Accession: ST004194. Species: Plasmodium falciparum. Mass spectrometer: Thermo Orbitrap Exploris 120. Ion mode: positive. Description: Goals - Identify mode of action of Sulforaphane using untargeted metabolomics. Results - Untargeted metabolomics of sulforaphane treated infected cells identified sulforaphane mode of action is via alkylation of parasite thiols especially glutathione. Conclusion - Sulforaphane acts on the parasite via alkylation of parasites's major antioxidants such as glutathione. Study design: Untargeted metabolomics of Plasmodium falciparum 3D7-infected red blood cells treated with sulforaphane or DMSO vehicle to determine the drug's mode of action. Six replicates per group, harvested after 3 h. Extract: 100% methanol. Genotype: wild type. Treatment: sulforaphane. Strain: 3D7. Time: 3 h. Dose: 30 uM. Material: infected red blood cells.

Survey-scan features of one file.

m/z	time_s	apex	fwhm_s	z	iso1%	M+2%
578.522	267	3.5e5	25	-	-	-
642.594	267	2.8e5	9	-	-	-
720.553	268	2.8e6	47	-	-	-
760.488	268	7.1e5	15	1	45	-
640.589	269	1.9e6	25	-	-	-
392.288	269	2.6e5	10	-	-	-
625.237	269	2.6e5	19	-	-	-
174.128	269	2.4e5	14	-	-	-
789.680	270	6.5e5	14	-	-	-
840.575	270	4.7e5	30	-	-	-
760.463	270	4.1e5	7	-	-	-
626.572	270	2.9e5	11	-	-	-
792.629	271	1.3e6	103	-	-	-
735.629	271	4.0e5	54	-	-	-
393.311	271	2.4e5	7	-	-	-
803.636	272	1.7e6	89	-	-	-
90.291	272	4.9e5	8	-	-	-
824.616	273	4.2e5	8	-	-	-
749.625	273	3.8e5	27	-	-	-
759.224	273	3.8e5	45	1	69	-
818.664	274	1.2e6	96	-	-	-
783.639	274	2.8e5	13	-	-	-
341.305	274	2.6e5	6	-	-	-
971.673	274	3.8e5	26	-	-	-
194.085	274	3.4e5	14	-	-	-
833.241	274	2.7e5	7	-	-	-
634.649	274	2.7e5	7	-	-	-
239.139	274	2.5e5	22	-	-	-
789.555	275	4.9e5	7	-	-	-
89.071	275	3.1e5	23	-	-	-
228.179	275	2.6e5	13	-	-	-
745.623	275	2.5e5	7	-	-	-
314.280	276	6.2e5	47	-	-	-
748.619	276	6.1e5	13	-	-	-
780.589	277	1.3e6	85	-	-	-
804.639	277	6.2e5	28	-	-	-
90.067	277	5.3e5	15	-	-	-
183.160	278	3.3e5	44	-	-	-
704.559	278	2.8e5	31	-	-	-
630.618	279	4.7e5	20	-	-	-
698.256	279	3.0e5	116	-	-	-
679.511	279	2.6e5	7	-	-	-
648.629	281	2.5e6	69	1	45	11
760.621	281	1.9e6	34	-	-	-
90.091	281	1.7e6	113	-	-	-
774.636	281	1.4e6	71	1	44	17
760.681	281	3.9e5	5	-	-	-
222.112	281	3.7e5	9	-	-	-
760.475	281	3.5e5	18	-	-	-
687.200	281	3.2e5	7	-	-	-
825.684	281	2.6e5	7	-	-	-
197.156	281	2.6e5	7	-	-	-
837.686	281	2.4e5	7	-	-	-
795.610	284	3.4e5	17	-	-	-
114.091	284	3.2e5	35	-	-	-
383.331	284	2.6e5	16	-	-	-
748.619	285	6.4e5	18	-	-	-
133.133	285	3.6e5	29	-	-	-
790.673	285	3.3e5	7	-	-	-
764.607	285	1.9e6	54	-	-	-
1030.805	285	2.4e5	38	-	-	-
190.148	286	2.4e5	7	-	-	-
81.619	287	2.4e6	9	-	-	-
82.953	287	6.1e5	13	-	-	-
90.067	287	4.5e5	5	-	-	-
417.198	287	3.1e5	47	-	-	-
128.071	287	3.1e5	29	-	-	-
239.149	287	2.8e5	6	-	-	-
90.410	288	2.2e6	55	-	-	-
185.128	288	7.0e5	47	-	-	-
686.202	288	6.3e5	33	-	-	-
777.618	288	4.2e5	7	-	-	-
760.220	288	2.9e5	17	-	-	-
81.045	289	2.5e6	56	-	-	-
897.772	289	2.7e5	9	-	-	-
106.086	289	2.4e5	7	-	-	-
761.542	292	9.0e5	19	-	-	-
705.590	293	8.9e5	7	-	-	-
87.177	293	6.4e5	6	-	-	-
882.607	293	5.9e5	31	-	-	-
90.067	293	4.1e5	23	-	-	-
190.148	293	2.6e5	7	-	-	-
732.589	294	3.8e5	28	-	-	-
130.086	294	3.0e5	8	-	-	-
82.953	295	5.7e5	7	-	-	-
760.657	295	4.7e5	10	-	-	-
721.594	295	3.7e5	25	-	-	-
825.684	295	3.3e5	31	-	-	-
840.639	295	2.8e5	4	-	-	-
822.636	296	3.1e5	23	-	-	-
840.704	297	7.1e5	71	-	-	-
788.692	297	3.5e5	13	-	-	-
300.278	297	3.2e5	55	-	-	-
748.620	298	5.5e5	32	-	-	-
87.177	298	5.2e5	12	-	-	-
824.653	298	2.5e5	27	-	-	-
708.546	299	3.0e5	35	-	-	-
894.755	299	2.5e5	5	-	-	-
82.953	300	5.2e5	5	-	-	-
754.574	301	4.4e5	21	-	-	-
259.202	302	6.9e5	54	-	-	-
761.517	302	3.4e5	32	-	-	-
782.605	303	2.4e5	25	-	-	-
81.045	304	2.5e6	6	-	-	-
650.635	304	2.4e5	6	-	-	-
90.410	305	2.3e6	38	-	-	-
705.589	306	1.6e6	6	-	-	-
838.561	306	8.3e5	87	-	-	-
881.594	306	3.0e5	9	-	-	-
852.792	306	2.9e5	22	-	-	-
228.179	306	2.5e5	26	-	-	-
634.649	306	2.5e5	28	-	-	-
814.554	307	6.9e5	60	-	-	-
82.953	307	5.0e5	37	-	-	-
392.288	307	2.9e5	27	-	-	-
854.574	308	3.5e5	14	-	-	-
722.561	308	2.6e5	24	-	-	-
87.177	309	4.6e5	16	-	-	-
905.835	309	3.6e5	40	-	-	-
760.685	309	2.5e5	7	-	-	-
850.786	310	1.2e6	62	-	-	-
862.786	310	3.2e5	69	-	-	-
755.576	310	3.2e5	5	-	-	-
877.805	311	1.8e6	71	-	-	-
760.549	311	1.1e6	13	-	-	-
789.571	311	6.4e5	18	-	-	-
840.575	311	5.0e5	46	-	-	-
314.220	311	2.6e5	5	-	-	-
758.626	312	3.6e5	13	-	-	-
844.735	312	2.5e5	38	-	-	-
873.773	313	5.8e5	61	-	-	-
839.563	314	4.8e5	69	-	-	-
870.754	314	3.6e5	50	-	-	-
130.159	316	2.6e6	17	-	-	-
903.820	316	1.1e6	69	-	-	-
118.123	316	6.1e5	49	-	-	-
100.112	316	5.3e5	68	-	-	-
199.180	316	4.5e5	68	-	-	-
114.037	317	2.5e6	28	-	-	-
927.820	317	3.8e5	60	-	-	-
897.773	318	3.7e5	53	-	-	-
90.055	318	2.5e5	26	-	-	-
901.804	319	1.1e6	69	-	-	-
925.805	319	6.7e5	49	-	-	-
879.816	319	2.5e5	46	-	-	-
813.547	320	1.7e6	83	-	-	-
846.755	322	3.3e5	62	1	61	-
888.801	322	2.4e5	47	1	83	-
902.817	323	1.8e6	59	-	-	-
900.801	323	1.6e6	66	-	-	-
789.548	323	1.6e6	88	-	-	-
898.786	323	1.5e6	68	1	73	-
875.789	323	1.2e6	66	-	-	-
836.543	323	1.0e6	64	-	-	-
848.770	323	9.6e5	60	1	68	-
878.810	323	7.0e5	62	-	-	-
904.831	323	6.9e5	44	-	-	-
926.817	323	5.6e5	49	-	-	-
758.626	323	3.5e5	9	-	-	-
98.060	323	2.5e5	33	-	-	-
90.091	324	1.5e6	20	-	-	-
952.830	325	2.5e5	47	-	-	-
874.786	326	1.9e6	72	-	-	-
872.771	326	9.7e5	65	-	-	-
851.790	326	8.7e5	51	-	-	-
383.218	326	8.5e5	63	-	-	-
810.529	327	8.4e5	73	-	-	-
922.786	327	4.8e5	55	-	-	-
87.177	327	4.1e5	16	-	-	-
179.035	328	3.6e5	37	-	-	-
896.769	329	6.4e5	50	-	-	-
784.513	329	4.2e5	54	-	-	-
119.052	329	3.2e5	21	-	-	-
74.096	329	6.4e5	93	-	-	-
179.035	331	3.8e5	11	-	-	-
950.817	333	3.1e5	52	-	-	-
180.031	334	2.1e6	55	-	-	-
90.410	334	1.9e6	4	-	-	-
924.802	334	9.6e5	63	-	-	-
763.532	334	5.2e5	63	-	-	-
114.066	334	2.6e5	32	-	-	-
777.613	334	2.5e5	15	-	-	-
276.196	335	1.2e6	65	1	22	-
81.619	336	1.2e6	15	-	-	-
786.529	336	1.0e6	66	1	53	-
837.546	336	5.6e5	61	-	-	-
80.037	336	4.5e5	58	-	-	-
923.790	336	3.4e5	46	-	-	-
703.615	336	2.4e5	10	-	-	-
144.982	337	2.4e6	50	-	-	-
81.017	337	4.0e5	30	-	-	-
880.592	337	3.3e5	57	-	-	-
146.980	338	9.9e5	48	-	-	-
81.045	339	2.8e6	38	-	-	-
403.270	339	2.9e5	31	-	-	-
192.138	339	2.6e5	9	-	-	-
760.621	340	9.0e5	8	-	-	-
123.055	340	5.2e5	12	-	-	-
233.915	342	7.8e5	36	-	-	-
235.913	343	8.4e5	32	-	-	-
